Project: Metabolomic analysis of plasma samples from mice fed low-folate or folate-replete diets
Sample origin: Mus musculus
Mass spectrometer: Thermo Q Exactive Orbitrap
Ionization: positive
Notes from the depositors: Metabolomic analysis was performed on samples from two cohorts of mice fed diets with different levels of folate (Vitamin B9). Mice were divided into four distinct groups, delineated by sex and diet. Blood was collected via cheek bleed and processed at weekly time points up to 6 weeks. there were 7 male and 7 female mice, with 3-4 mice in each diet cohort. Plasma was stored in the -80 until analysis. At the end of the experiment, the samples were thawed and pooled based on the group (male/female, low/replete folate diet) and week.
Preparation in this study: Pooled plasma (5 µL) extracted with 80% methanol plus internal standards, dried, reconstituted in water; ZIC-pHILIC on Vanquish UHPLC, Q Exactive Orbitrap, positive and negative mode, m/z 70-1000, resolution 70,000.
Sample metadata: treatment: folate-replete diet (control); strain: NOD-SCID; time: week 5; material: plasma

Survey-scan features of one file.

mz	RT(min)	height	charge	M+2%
781.406	8.18	6.0e5	-	-
707.085	8.18	6.0e5	-	-
675.082	8.18	4.6e5	-	-
743.390	8.18	4.1e5	-	-
148.097	8.18	2.5e5	-	-
874.634	8.20	6.3e5	-	-
872.985	8.20	5.9e5	-	-
645.557	8.20	4.9e5	-	-
708.038	8.20	4.3e5	-	-
173.092	8.20	2.9e5	-	-
168.069	8.20	1.7e5	-	-
674.989	8.22	5.5e5	-	-
781.562	8.22	5.2e5	-	-
824.764	8.22	4.5e5	-	-
824.319	8.22	4.2e5	-	-
619.952	8.22	3.9e5	-	-
989.385	8.22	3.0e5	-	-
872.926	8.24	6.2e5	-	-
645.513	8.24	5.6e5	-	-
707.230	8.24	3.9e5	-	-
929.113	8.24	3.9e5	-	-
824.375	8.24	3.8e5	-	-
781.513	8.24	3.7e5	-	-
877.337	8.24	2.3e5	-	-
874.693	8.26	6.4e5	-	-
781.303	8.26	5.7e5	-	-
989.252	8.26	4.0e5	-	-
991.321	8.26	2.9e5	-	-
826.322	8.28	6.4e5	-	-
873.045	8.28	4.6e5	-	-
824.820	8.28	3.0e5	-	-
135.107	8.28	2.0e5	-	-
707.037	8.30	5.9e5	-	-
741.539	8.30	2.2e5	-	-
676.401	8.32	5.4e5	-	-
824.542	8.32	4.7e5	-	-
989.318	8.32	4.6e5	-	-
213.000	8.32	4.1e5	-	-
968.248	8.32	2.8e5	-	-
710.966	8.32	1.9e5	-	-
781.144	8.34	6.1e5	-	-
781.091	8.34	5.9e5	-	-
826.045	8.34	5.6e5	-	-
781.039	8.34	4.8e5	-	-
645.384	8.34	4.5e5	-	-
929.365	8.34	3.3e5	-	-
969.028	8.34	2.4e5	-	-
100.076	8.34	1.9e5	-	-
645.425	8.36	5.4e5	-	-
742.039	8.36	5.4e5	-	-
929.238	8.36	4.2e5	-	-
675.352	8.36	4.1e5	-	-
707.370	8.36	4.0e5	-	-
927.359	8.36	3.5e5	-	-
824.486	8.38	5.1e5	-	-
646.994	8.38	4.1e5	-	-
868.400	8.38	3.3e5	-	-
189.114	8.38	2.1e5	-	-
423.182	8.38	1.9e5	-	-
741.988	8.40	6.0e5	-	-
348.176	8.40	5.8e5	-	-
781.355	8.40	5.5e5	-	-
334.140	8.40	3.4e5	-	-
674.577	8.40	2.8e5	2	-
646.952	8.40	2.7e5	-	-
853.433	8.42	5.9e5	-	-
823.066	8.42	5.1e5	-	-
205.068	8.42	4.8e5	-	-
184.064	8.42	2.9e5	-	-
252.049	8.42	2.3e5	-	-
824.709	8.44	6.2e5	-	-
825.990	8.44	3.5e5	-	-
675.491	8.44	3.3e5	-	-
783.096	8.44	3.2e5	-	-
927.611	8.44	2.8e5	-	-
716.375	8.44	2.6e5	-	-
872.810	8.44	1.7e5	-	-
826.377	8.46	5.4e5	-	-
782.884	8.46	5.3e5	-	-
823.169	8.46	3.0e5	-	-
873.162	8.48	5.4e5	-	-
203.015	8.50	5.2e5	-	-
875.129	8.50	5.1e5	-	-
676.447	8.50	4.0e5	-	-
750.489	8.50	3.1e5	-	-
90.055	8.50	2.6e5	-	-
139.050	8.50	2.4e5	-	-
707.274	8.52	5.0e5	-	-
929.426	8.52	4.9e5	-	-
826.321	8.52	4.1e5	-	-
744.342	8.52	4.0e5	-	-
262.129	8.52	3.9e5	-	-
680.011	8.52	3.8e5	-	-
148.097	8.52	3.1e5	-	-
645.469	8.52	2.8e5	-	-
400.244	8.52	2.1e5	-	-
787.912	8.53	3.9e5	-	-
710.603	8.53	3.0e5	-	-
744.389	8.53	2.9e5	-	-
137.106	8.53	1.9e5	-	-
